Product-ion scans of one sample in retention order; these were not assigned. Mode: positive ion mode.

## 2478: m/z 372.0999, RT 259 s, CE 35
Large | 73.047, 91.058, 285.011, 286.011, 356.072
Medium | 74.047, 74.050, 92.057, 92.061, 268.979, 269.979, 355.071
Small | 61.011, 101.060, 111.044, 167.056, 300.063, 304.021

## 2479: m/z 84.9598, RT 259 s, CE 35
Large | 56.965, 60.263, 73.123, 76.416

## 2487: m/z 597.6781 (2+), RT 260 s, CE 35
Large | 97.029, 138.056, 173.093, 395.678, 605.280
Medium | 126.055, 128.071, 144.066, 168.066, 186.077, 239.103, 302.136, 333.178, 373.173, 396.180, 445.194, 462.221, 516.232

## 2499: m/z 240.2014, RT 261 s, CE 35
Large | 51.993, 58.310, 60.819, 61.134, 66.186, 68.690, 71.398, 71.636, 88.793, 104.353, 106.977, 111.760, 118.194, 185.729

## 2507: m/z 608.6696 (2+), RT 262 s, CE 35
Large | 173.093, 426.993
Medium | 128.071, 138.055, 200.933, 239.103, 249.049, 296.955, 302.136, 329.016, 347.026, 516.232, 605.281, 790.350
Small | 97.029, 333.178, 427.996, 701.301

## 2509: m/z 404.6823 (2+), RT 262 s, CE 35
Large | 138.055, 173.093
Medium | 72.081, 73.047, 91.058, 126.056, 128.071, 144.066, 168.066, 173.129, 239.103, 286.011, 287.008, 302.136, 320.073, 356.072, 357.068, 516.231

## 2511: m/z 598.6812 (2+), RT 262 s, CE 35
Large | 97.029, 138.056, 173.093
Medium | 126.055, 128.071, 139.059, 144.066, 168.066, 186.077, 239.104, 302.135, 395.679, 396.180, 396.682, 516.232, 517.235, 605.280, 606.282

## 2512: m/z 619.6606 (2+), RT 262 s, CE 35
Large | 426.993
Medium | 173.547, 200.933, 329.016, 347.026, 448.974, 812.331
Small | 97.029, 138.055, 173.092, 222.914, 249.049, 296.955, 350.998, 427.993, 627.263, 632.365, 813.334

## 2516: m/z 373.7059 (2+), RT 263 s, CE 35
Large | 73.047, 91.058, 187.145, 287.008, 357.068
Medium | 74.047, 74.060, 75.044, 86.097, 93.055, 129.103, 173.547, 270.977, 285.010, 286.010, 288.009, 358.068, 532.275

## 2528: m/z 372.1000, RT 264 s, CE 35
Large | 73.047, 91.058, 285.011, 286.011, 356.071
Medium | 74.047, 92.057, 268.979, 269.979, 300.063
Small | 74.050, 75.026, 92.061, 101.060, 129.055, 169.192, 268.000, 355.071

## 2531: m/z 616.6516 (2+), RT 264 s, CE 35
Large | 138.055, 320.072, 414.652
Medium | 97.029, 144.066, 168.066, 173.093, 173.536, 322.119, 347.790, 379.134, 405.647, 415.154, 442.965, 643.228
Small | 421.285, 696.328, 801.874

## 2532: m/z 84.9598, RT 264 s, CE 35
Large | 52.626, 57.525, 57.888, 58.736, 63.522, 66.731, 67.193, 71.084

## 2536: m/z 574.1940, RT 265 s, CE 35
Large | 298.091, 299.094
Medium | 226.069
Small | 83.011, 113.021, 208.059, 209.062, 227.073

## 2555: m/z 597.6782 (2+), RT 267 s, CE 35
Large | 97.029, 138.055, 173.093, 395.678, 605.280
Medium | 126.055, 128.071, 144.066, 168.066, 186.077, 239.103, 302.136, 333.179, 373.173, 396.180, 405.011, 462.222, 516.232

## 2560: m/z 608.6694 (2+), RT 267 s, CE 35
Large | 173.093, 426.993
Medium | 128.071, 138.056, 200.933, 239.103, 249.048, 296.955, 302.135, 329.016, 347.027, 516.234, 605.280, 701.303, 790.346
Small | 216.988, 427.995, 445.194

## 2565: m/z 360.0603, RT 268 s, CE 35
Large | 71.059, 93.926, 141.166, 234.166, 270.146, 332.066

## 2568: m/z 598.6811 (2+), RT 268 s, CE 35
Large | 97.029, 138.055, 173.093
Medium | 126.055, 128.071, 139.059, 144.066, 168.066, 174.096, 186.076, 239.103, 302.135, 395.678, 396.179, 396.681, 516.232, 605.277, 606.284

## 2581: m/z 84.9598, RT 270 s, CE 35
Large | 54.076, 54.082, 57.012, 60.800, 63.680, 69.559, 69.811, 78.712, 80.655, 82.187

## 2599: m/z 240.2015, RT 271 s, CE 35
Large | 69.000, 105.920, 160.043, 162.835, 164.910, 179.900, 208.871, 226.179, 240.202

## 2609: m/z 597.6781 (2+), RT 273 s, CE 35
Large | 97.029, 138.056, 173.093, 395.678, 605.281
Medium | 126.055, 128.071, 144.066, 168.066, 186.077, 239.104, 302.136, 333.178, 396.179, 405.012, 445.195, 462.222, 516.232

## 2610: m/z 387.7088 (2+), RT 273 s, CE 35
Large | 187.145, 560.281
Medium | 70.065, 73.047, 74.060, 84.045, 86.097, 101.071, 116.071, 142.123, 169.097, 175.119, 188.148, 215.139, 355.071, 360.200, 489.243, 561.284

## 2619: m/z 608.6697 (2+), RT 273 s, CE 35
Large | 173.092, 426.993
Medium | 97.028, 128.071, 138.056, 173.535, 200.933, 239.103, 249.049, 284.126, 296.954, 302.136, 329.015, 347.027, 516.231, 605.282, 701.303, 790.349

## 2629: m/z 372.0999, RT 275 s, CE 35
Large | 73.047, 91.058, 285.011, 286.011, 356.072
Medium | 74.047, 74.050, 92.057, 92.061, 268.979, 269.979
Small | 111.044, 129.055, 267.000, 268.001, 299.061, 300.062, 355.072

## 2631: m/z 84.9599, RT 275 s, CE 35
Large | 60.107, 71.907, 75.297, 75.819, 77.802

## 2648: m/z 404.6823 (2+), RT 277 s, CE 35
Large | 128.071, 138.055, 173.093
Medium | 84.045, 96.045, 126.055, 144.066, 168.066, 186.077, 239.103, 302.136, 356.071, 357.068, 445.192, 516.232, 605.282
Small | 73.047, 284.125

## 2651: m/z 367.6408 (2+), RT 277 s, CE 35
Large | 84.045, 216.114
Medium | 102.055, 108.561, 130.050, 148.061, 165.072, 168.066, 214.072, 217.117, 233.140, 345.157, 362.184, 458.181, 474.199
Small | 83.061, 114.030, 346.162

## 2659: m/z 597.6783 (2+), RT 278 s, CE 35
Large | 97.029, 138.055, 173.093, 395.678, 605.280
Medium | 126.055, 128.071, 144.066, 168.066, 173.535, 186.076, 239.103, 302.134, 333.178, 396.181, 445.194, 462.221, 516.231

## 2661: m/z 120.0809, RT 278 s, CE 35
Large | 51.001, 51.010, 79.078, 93.988, 103.054

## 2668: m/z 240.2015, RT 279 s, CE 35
Large | 57.442, 64.110, 67.160, 112.446, 119.240, 125.291, 127.822, 149.651, 173.546, 212.183, 240.202

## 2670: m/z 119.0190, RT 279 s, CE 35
Large | 54.076, 63.008, 86.993, 91.055, 105.004

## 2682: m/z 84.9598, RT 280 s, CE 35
Large | 54.069, 56.965, 69.052, 78.906

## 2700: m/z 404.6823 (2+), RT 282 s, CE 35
Large | 73.047, 91.058, 138.055, 286.011, 287.008, 356.072, 357.069
Medium | 237.080, 238.082, 242.329, 270.976, 285.009, 322.837, 373.102, 398.811, 488.783, 617.209, 735.915

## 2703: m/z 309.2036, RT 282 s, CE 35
Large | 309.205
Medium | 50.827, 59.184, 60.492, 63.136, 74.859, 93.686, 108.168, 142.439, 261.880

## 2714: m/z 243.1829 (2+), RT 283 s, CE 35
Large | 102.092, 123.117, 193.139, 202.108, 243.184
Medium | 57.070, 62.060, 67.055, 81.070, 84.081, 85.065, 145.050, 173.123, 193.641, 215.153, 302.197, 345.239
Small | 324.218

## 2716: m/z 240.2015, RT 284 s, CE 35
Large | 56.989, 95.007, 145.050, 240.203

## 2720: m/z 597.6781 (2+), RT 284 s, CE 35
Large | 97.029, 138.055, 173.093, 395.678, 605.281
Medium | 126.055, 128.071, 144.066, 168.066, 186.076, 239.104, 302.136, 333.178, 396.180, 427.184, 462.221, 516.232, 606.283

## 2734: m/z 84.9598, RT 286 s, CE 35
Large | 57.903, 65.954, 71.051, 71.783, 79.370

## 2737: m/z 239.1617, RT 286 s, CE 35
Large | 95.086, 239.162
Medium | 90.923, 94.932, 186.874

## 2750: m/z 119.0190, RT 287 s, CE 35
Large | 50.042, 56.017, 57.023, 63.008, 86.993, 88.916, 91.055, 104.900, 105.003

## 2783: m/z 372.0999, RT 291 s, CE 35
Large | 73.047, 91.058, 286.011, 356.072
Medium | 74.047, 92.057, 268.980, 269.979, 285.011, 300.063
Small | 61.011, 70.065, 74.050, 92.061, 101.060, 120.081, 292.183, 355.071

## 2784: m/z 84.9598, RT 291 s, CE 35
Large | 50.038, 56.262, 60.173, 63.621

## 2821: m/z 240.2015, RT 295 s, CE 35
Large | 64.887, 69.000, 87.944, 91.902, 111.148, 127.137

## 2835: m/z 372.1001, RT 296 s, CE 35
Large | 73.047, 91.058, 285.011, 286.011, 356.072
Medium | 74.047, 74.050, 92.057, 92.061, 268.979, 269.979
Small | 111.045, 120.081, 266.999, 267.999, 299.063, 300.064, 355.071

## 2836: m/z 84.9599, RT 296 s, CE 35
Large | 53.629, 56.423, 63.127, 63.336, 63.843, 71.072

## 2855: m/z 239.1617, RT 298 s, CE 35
Large | 71.086, 73.047, 95.998, 147.092, 220.212, 227.183, 239.163

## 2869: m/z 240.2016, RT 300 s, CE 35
Large | 57.223, 61.226, 69.329, 74.445, 74.798, 97.446, 106.466, 147.343, 163.688, 185.114, 209.033, 211.389, 230.381, 240.202

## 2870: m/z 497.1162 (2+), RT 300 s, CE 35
Large | 136.062, 428.039
Medium | 177.033, 293.099, 348.071, 437.154, 566.197
Small | 63.866, 87.392, 89.580, 91.970, 110.071, 112.388, 130.050, 207.891, 464.128, 830.688, 987.562

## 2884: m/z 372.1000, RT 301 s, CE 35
Large | 73.047, 91.058, 285.011, 286.011, 356.072
Medium | 74.047, 92.057, 268.979, 269.979, 355.070
Small | 74.051, 75.026, 92.061, 129.055, 279.322, 285.139, 299.358, 300.063

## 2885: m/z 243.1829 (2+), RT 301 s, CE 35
Large | 102.092, 243.184, 302.197
Medium | 62.060, 81.070, 84.081, 123.117
Small | 58.065, 67.055, 79.055, 84.045, 86.097, 95.086, 103.095, 128.108, 173.536, 303.201, 424.306

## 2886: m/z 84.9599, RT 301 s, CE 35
Large | 57.993, 59.676, 59.913, 66.581, 70.286

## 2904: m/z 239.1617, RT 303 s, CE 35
Large | 55.986, 106.975, 226.992, 239.162
Medium | 95.877, 189.159

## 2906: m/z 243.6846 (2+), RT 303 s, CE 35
Large | 102.092
Medium | 62.060, 81.070, 84.081, 123.117, 243.686, 302.197
Small | 57.070, 67.054, 84.045, 86.097, 95.086, 103.095, 124.121, 128.108, 303.201, 424.307, 425.310

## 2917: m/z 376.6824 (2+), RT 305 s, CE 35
Large | 76.040, 84.045, 84.081, 87.055, 120.081, 129.103, 173.547, 226.083, 359.657
Medium | 70.029, 88.039, 94.361, 102.055, 350.650, 358.674, 360.157, 408.226, 509.273

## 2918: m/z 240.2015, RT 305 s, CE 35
Large | 60.222, 62.640, 66.296, 80.451, 96.730, 102.464, 110.320, 176.641, 179.627, 209.402, 210.854, 217.706, 233.468

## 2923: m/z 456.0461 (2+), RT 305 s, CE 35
Large | 136.062
Medium | 54.090, 86.896, 90.277, 103.055, 114.037, 136.067, 159.059, 239.199, 278.064, 286.313, 318.899, 358.351, 396.220, 404.091, 538.725, 698.008, 745.579

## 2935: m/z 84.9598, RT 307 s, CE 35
Large | 52.878, 58.658, 59.473, 61.635, 63.273, 80.771

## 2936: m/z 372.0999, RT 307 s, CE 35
Large | 73.047, 91.058, 285.011, 286.010, 356.072
Medium | 74.047, 74.050, 92.057, 92.061, 268.979, 269.979, 355.070
Small | 101.060, 111.044, 120.122, 149.045, 194.857, 300.062

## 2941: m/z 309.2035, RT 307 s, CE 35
Large | 309.205
Medium | 59.949, 115.871, 141.821, 164.825, 289.840, 305.688

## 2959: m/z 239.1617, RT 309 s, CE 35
Large | 81.070, 149.980, 149.997, 239.162
Medium | 57.070, 171.970

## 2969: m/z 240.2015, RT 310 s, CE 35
Large | 54.145, 64.407, 67.466, 76.313, 96.214, 97.853, 108.962, 160.476, 170.608, 183.353

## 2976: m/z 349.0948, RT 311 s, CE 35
Large | 52.032, 70.065, 72.981, 73.094, 110.072, 138.047, 149.981, 149.999, 150.007, 174.039, 175.043, 176.985, 198.775, 284.257

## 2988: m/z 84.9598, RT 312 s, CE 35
Large | 50.032

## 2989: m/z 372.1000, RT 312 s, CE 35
Large | 73.047, 91.058, 285.011, 286.011, 356.072
Medium | 74.047, 74.050, 92.057, 92.061, 268.979, 269.979, 300.063, 355.071
Small | 64.046, 111.044, 129.055, 138.055, 268.000

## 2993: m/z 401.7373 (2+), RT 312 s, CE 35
Large | 70.066, 72.081, 74.060, 169.134, 351.215, 401.738, 505.301, 604.369
Medium | 84.045, 84.081, 147.113, 149.980, 149.997, 171.114, 199.108, 232.992, 243.134, 351.716

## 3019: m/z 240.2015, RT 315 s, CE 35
Large | 63.906, 83.888, 145.952, 192.908

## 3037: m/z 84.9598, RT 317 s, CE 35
Large | 56.047, 56.401, 69.048, 69.703, 74.333, 75.433, 77.829

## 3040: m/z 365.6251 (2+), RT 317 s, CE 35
Large | 84.045, 178.073
Medium | 102.055, 120.045, 130.050, 148.061, 168.066, 297.110
Small | 85.048, 148.040, 163.056, 179.076, 196.061, 201.124, 214.072, 343.116, 454.149, 471.176

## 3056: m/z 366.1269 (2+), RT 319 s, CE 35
Large | 84.045, 178.073
Medium | 102.056, 120.045, 130.050, 148.061, 168.066, 179.076, 297.111, 454.150
Small | 89.521, 149.376, 173.535, 214.072, 306.244, 404.050, 427.810, 437.460

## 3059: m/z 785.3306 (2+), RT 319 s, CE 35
Large | 128.071, 173.092, 173.535, 534.240, 648.274
Medium | 56.314, 161.883, 191.103, 285.763, 309.010, 320.145, 403.235, 617.221, 818.499, 911.662, 1015.645, 1096.022, 1233.874

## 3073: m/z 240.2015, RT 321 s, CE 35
Large | 105.933, 114.837, 138.090, 154.068, 225.281, 240.203

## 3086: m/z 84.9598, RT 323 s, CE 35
Large | 54.112, 56.397, 59.685, 61.166, 61.242, 69.825, 69.971, 74.246, 75.824, 76.982, 77.324

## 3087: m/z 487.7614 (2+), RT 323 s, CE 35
Large | 187.145, 215.140
Medium | 84.045, 84.081, 86.097, 101.071, 129.103, 173.093, 186.088, 188.148, 201.088, 329.475, 560.307, 566.892, 709.973, 760.388, 761.386, 910.531

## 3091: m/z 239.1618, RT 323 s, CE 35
Large | 57.070, 239.162
Medium | 62.893, 111.911, 143.061, 215.885

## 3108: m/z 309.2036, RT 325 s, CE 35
Large | 309.204
Medium | 50.056, 52.023, 75.967, 148.880, 181.866, 200.239, 224.080, 240.074, 271.854

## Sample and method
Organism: Vibrio cholerae
Mass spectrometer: Thermo Fusion Orbitrap
Study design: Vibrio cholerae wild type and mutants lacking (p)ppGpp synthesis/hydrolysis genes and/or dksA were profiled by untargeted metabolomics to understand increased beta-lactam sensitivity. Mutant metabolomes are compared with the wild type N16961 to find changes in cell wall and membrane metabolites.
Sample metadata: method: rp pos; strain: N16961 background; material: bacterial cells; sample source: Bacterial origin; factor: mutanat
Title: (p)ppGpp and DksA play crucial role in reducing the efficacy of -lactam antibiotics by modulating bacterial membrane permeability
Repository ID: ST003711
